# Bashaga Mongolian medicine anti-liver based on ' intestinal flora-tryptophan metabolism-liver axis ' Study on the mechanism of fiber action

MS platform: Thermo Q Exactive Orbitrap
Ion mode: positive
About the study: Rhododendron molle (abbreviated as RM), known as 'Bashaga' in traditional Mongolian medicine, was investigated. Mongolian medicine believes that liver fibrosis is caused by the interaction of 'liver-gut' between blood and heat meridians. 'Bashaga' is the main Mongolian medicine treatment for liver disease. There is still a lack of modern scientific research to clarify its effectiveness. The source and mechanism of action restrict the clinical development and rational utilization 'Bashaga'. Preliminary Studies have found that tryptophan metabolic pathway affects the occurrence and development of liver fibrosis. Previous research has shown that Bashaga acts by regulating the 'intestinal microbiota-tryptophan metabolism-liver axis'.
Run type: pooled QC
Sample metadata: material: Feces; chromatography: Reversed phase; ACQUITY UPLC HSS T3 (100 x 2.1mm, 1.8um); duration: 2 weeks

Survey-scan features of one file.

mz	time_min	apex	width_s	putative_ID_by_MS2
462.2981	7.05	4.4e6	9
102.0344	7.08	3.4e6	63
454.2931	7.12	3.2e8	9	LPE 16:0, C21H44NO7P [M+H]+
457.3676	7.12	4.3e7	9	C30H49O3+
439.3573	7.12	3.2e7	9
421.3466	7.12	9.4e6	9
476.2750	7.12	6.7e6	11
313.2736	7.12	6.1e6	9	C19H37O3+
907.5778	7.15	1.1e7	9
436.2825	7.15	8.4e6	9
351.2530	7.15	2.9e6	9	C21H35O4+
124.0872	7.23	3.2e6	9
371.2946	7.23	3.0e6	9
257.2112	7.23	3.0e6	9
112.0184	7.26	5.4e6	80
496.3402	7.30	5.4e7	9	LPC 16:0, C24H50NO7P [M+H]+
518.3220	7.30	2.7e6	9	LPC 16:0, C24H50NO7P [M+Na]+
279.2320	7.45	8.4e6	9
522.3559	7.45	2.9e6	9	LPC 18:1, C26H52NO7P [M+H]+
353.2686	7.48	1.0e7	9
393.2613	7.48	4.7e6	9
480.3088	7.52	7.3e6	11	LPE 18:1, C23H46NO7P [M+H]+
141.9835	7.56	3.2e6	133
438.2981	7.59	1.6e7	9
427.3573	7.66	1.2e7	9	C29H47O2+
409.3466	7.66	1.2e7	9	C29H45O+
522.3559	7.70	3.2e7	9
443.3522	7.70	2.9e7	6
425.3416	7.70	7.9e6	11	C29H45O2+
468.3089	7.70	6.1e6	11	LPE 17:0, C22H46NO7P [M+H]+
457.3315	7.70	3.2e6	9	C29H45O4+
281.2477	7.74	1.8e7	9
235.1694	7.74	5.4e6	9
365.2688	7.74	2.6e6	6	C22H37O4+
468.3088	7.88	1.1e7	9	LPE 17:0, C22H46NO7P [M+H]+
263.2371	7.92	2.3e7	9
299.2583	7.92	7.7e6	9	C18H35O3+
245.2266	7.92	5.9e6	9	C18H29+
330.2640	7.92	2.6e6	9
355.1779	7.92	2.5e6	11
277.2164	7.95	9.4e6	11	C18H29O2+
295.2270	7.95	6.7e6	11	C18H31O3+
464.3140	7.95	5.5e6	9
498.2831	7.95	3.7e6	11
317.2089	7.95	3.2e6	9	C18H30NaO3+
423.3622	7.99	2.6e6	9
277.1800	8.06	8.7e6	9	C17H25O3+
409.3466	8.06	6.4e6	9	C29H45O+
262.1440	8.06	3.7e6	9
427.3575	8.06	3.1e6	9	C29H47O2+
311.2581	8.06	2.9e6	11
139.9880	8.10	1.1e7	67
425.3416	8.13	2.8e6	9	C29H45O2+
439.3574	8.17	5.1e6	9
459.3472	8.24	4.0e6	9
441.3367	8.24	3.4e6	9
279.2320	8.28	1.3e7	9	C18H31O2+
297.2426	8.28	9.5e6	9
214.2167	8.28	2.8e6	9	C13H28NO+
379.2845	8.35	6.9e6	9	C23H39O4+
281.2476	8.39	3.8e6	11	C18H33O2+
141.9835	8.42	4.5e6	54
149.0235	8.46	2.5e7	11
279.1592	8.46	4.8e6	9
205.0861	8.46	3.4e6	9	C12H13O3+
279.2320	8.50	1.3e7	9
297.2426	8.50	8.6e6	11
283.2633	8.53	1.9e7	9
359.2945	8.53	1.7e7	6	C24H39O2+
455.3521	8.53	1.6e7	6
265.2527	8.53	1.3e7	9	C18H34O2 [M+H-H2O]+
437.3416	8.53	4.3e6	9	C30H45O2+
441.3729	8.53	3.7e6	9
247.2421	8.53	3.4e6	9	C18H31+
341.2841	8.53	3.1e6	9	C24H37O+
124.0873	8.60	5.5e6	9
482.3244	8.64	1.2e7	9
353.2687	8.68	1.3e7	6
335.2581	8.68	2.8e6	6
261.2215	8.68	2.5e6	9	C18H29O+
283.2633	8.75	6.4e7	9
265.2527	8.75	5.5e7	9	C18H34O2 [M+H-H2O]+
425.3415	8.75	1.7e7	9
247.2422	8.75	1.2e7	9	C18H31+
429.3189	8.75	9.6e6	9
398.2202	8.75	8.0e6	9
407.3312	8.75	5.9e6	9	C29H43O+
467.3132	8.75	5.5e6	9
396.2197	8.75	4.2e6	9
541.3349	8.75	4.1e6	9
466.3056	8.75	3.5e6	9
439.2466	8.75	3.5e6	9
427.3573	8.78	3.5e7	9	C29H47O2+
409.3466	8.78	3.2e7	9
177.1640	8.78	6.2e6	11
391.3360	8.78	4.9e6	9
441.3728	8.82	9.6e6	11	C30H49O2+
423.3622	8.82	7.7e6	15
324.2897	8.85	2.7e7	9	C20H38NO2+
112.0184	8.85	7.5e6	93
592.3253	8.85	2.9e6	9
141.9835	8.89	3.6e6	9
524.3714	8.93	1.3e7	9	LPC 18:0, C26H54NO7P [M+H]+
365.3052	8.93	4.4e6	9	C23H41O3+
393.2998	8.93	3.2e6	7	C24H41O4+
365.2689	8.96	2.4e6	7
139.9880	9.00	1.3e7	54
124.0873	9.00	8.9e6	9
457.3678	9.00	6.4e6	9	C30H49O3+
463.3429	9.00	3.2e6	9
424.3271	9.00	3.0e6	13
299.2582	9.07	3.9e7	9
281.2477	9.07	1.0e7	9	C18H33O2+
253.2527	9.07	1.0e7	9	C17H33O+
263.2371	9.07	7.2e6	9
245.2265	9.07	2.7e6	13	C18H29+
455.3344	9.11	7.8e7	6	C24H48NaO6+
776.5726	9.11	8.1e6	6	C38H82NO14+
131.1626	9.11	4.6e6	84
380.3006	9.11	4.1e6	8
820.5989	9.11	3.9e6	8
396.2044	9.11	3.2e6	8
441.3730	9.14	3.3e8	8
423.3623	9.14	2.0e8	8
466.3295	9.14	1.4e7	8
405.3518	9.14	1.3e7	8
217.1953	9.14	8.4e6	8	C16H25+
203.1796	9.14	6.8e6	8	C15H23+
141.9835	9.14	5.7e6	31
383.3310	9.14	5.7e6	8	C27H43O+
219.1745	9.14	5.7e6	8
207.1745	9.14	5.4e6	8
221.1901	9.14	5.4e6	8
189.1639	9.14	5.1e6	8
247.2058	9.14	4.6e6	8
233.1901	9.14	4.4e6	8
177.1640	9.14	4.3e6	8
482.3995	9.14	3.8e6	6
201.1639	9.14	3.6e6	8
215.1796	9.14	3.4e6	8
365.3205	9.14	3.3e6	8
229.1952	9.14	3.3e6	8
195.1746	9.14	2.8e6	8
245.1901	9.14	2.8e6	13
411.3625	9.14	2.7e6	8
175.1483	9.14	2.6e6	8
501.3398	9.14	2.6e6	8
149.1327	9.14	2.6e6	8
205.1589	9.14	2.5e6	8
732.5465	9.18	7.8e6	9
688.5203	9.21	5.3e6	11
644.4942	9.25	5.6e6	11
317.2688	9.25	3.3e6	7
340.2848	9.25	3.1e6	9
600.4682	9.32	5.0e6	12	C30H62O10 [M+NH4]+
556.4422	9.36	6.3e6	10
293.2476	9.36	5.7e6	8
512.4162	9.39	6.4e6	8
468.3899	9.42	3.4e6	10
300.2898	9.45	3.1e7	8
591.3658	9.45	3.3e6	8
569.3839	9.45	2.7e6	8
407.3157	9.49	1.1e7	6	C25H43O4+
226.6190	9.49	7.8e6	9
247.1323	9.49	6.1e6	9
337.2737	9.52	1.0e8	9	C21H37O3+
355.2843	9.52	1.0e8	9
263.2371	9.52	9.1e7	9	C18H31O+
245.2265	9.52	3.2e7	9	C18H29+
124.0872	9.52	1.6e7	9
303.2319	9.52	2.6e6	6
281.2476	9.52	2.5e6	9
379.3210	9.56	3.8e6	6	C24H43O3+
526.3953	9.56	3.8e6	8	C26H56NO9+
525.3400	9.56	3.0e6	11
439.3572	9.59	1.5e8	9
421.3465	9.59	4.6e7	9
245.1901	9.59	4.6e6	6	C17H25O+
381.3153	9.59	4.3e6	9
219.1745	9.59	3.9e6	9
207.1746	9.59	2.5e6	9
506.3933	9.63	6.6e6	9
479.3135	9.63	3.9e6	13
484.4112	9.63	3.5e6	6
482.3690	9.63	3.5e6	11
279.2320	9.67	6.6e6	11	C18H31O2+
462.2743	9.70	4.7e6	7
313.2738	9.74	1.0e7	9
281.2476	9.74	7.2e6	9
438.3428	9.74	4.1e6	9
467.3272	9.74	2.6e6	7	C29H43N2O3+
309.2425	9.81	1.3e7	11
331.2244	9.81	8.5e6	11
277.2164	9.81	4.5e6	11	C18H29O2+
394.3164	9.81	3.2e6	11	C20H44NO6+
326.3054	9.84	2.4e7	9
295.2633	9.88	2.5e7	8
314.3054	9.88	2.5e6	8
427.3574	9.92	2.5e6	8	C29H47O2+
131.1626	9.95	6.8e6	12
